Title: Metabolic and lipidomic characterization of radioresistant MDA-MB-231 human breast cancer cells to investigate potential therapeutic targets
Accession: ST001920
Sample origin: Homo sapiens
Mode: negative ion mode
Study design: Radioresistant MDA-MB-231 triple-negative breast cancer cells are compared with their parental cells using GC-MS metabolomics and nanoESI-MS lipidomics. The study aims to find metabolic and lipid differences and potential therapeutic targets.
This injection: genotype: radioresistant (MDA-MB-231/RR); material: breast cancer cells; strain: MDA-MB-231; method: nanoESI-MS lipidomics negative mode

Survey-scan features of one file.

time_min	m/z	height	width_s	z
0.40	563.8	9.8e3	1	-
0.40	759.9	8.3e3	1	-
0.40	584.7	1.7e4	5	-
0.40	594.2	1.1e4	4	-
0.41	587.1	1.1e4	3	-
0.41	559.0	8.2e3	7	-
0.41	606.7	7.8e3	10	-
0.41	786.1	1.6e4	10	-
0.41	565.2	1.5e4	4	-
0.41	788.3	1.4e4	9	-
0.41	584.1	1.2e4	6	-
0.41	586.9	1.1e4	6	-
0.41	536.9	1.4e4	3	-
0.42	565.0	1.5e4	8	-
0.42	582.8	8.8e3	9	-
0.42	562.5	1.7e4	3	-
0.42	785.6	1.2e4	7	-
0.42	536.4	8.2e3	4	-
0.42	558.8	8.1e3	14	-
0.42	785.4	8.0e3	1	-
0.43	561.2	9.2e3	17	-
0.43	562.3	9.2e3	3	-
0.43	563.2	1.9e4	1	-
0.43	563.1	2.3e4	19	-
0.43	564.1	1.4e4	15	-
0.43	535.1	1.1e4	10	-
0.44	585.2	1.8e4	6	1
0.44	789.4	8.7e3	18	-
0.44	566.1	9.2e3	10	1
0.44	536.2	7.6e3	4	-
0.44	608.7	8.6e3	14	-
0.45	885.6	1.2e4	6	-
0.45	583.3	8.3e3	11	-
0.45	787.1	9.7e3	12	-
0.45	787.1	1.1e4	11	-
0.46	718.6	8.2e3	12	1
0.46	616.1	7.8e3	6	1
0.46	587.1	9.6e3	2	-
0.47	747.6	9.1e3	3	-
0.47	565.2	1.3e4	1	-
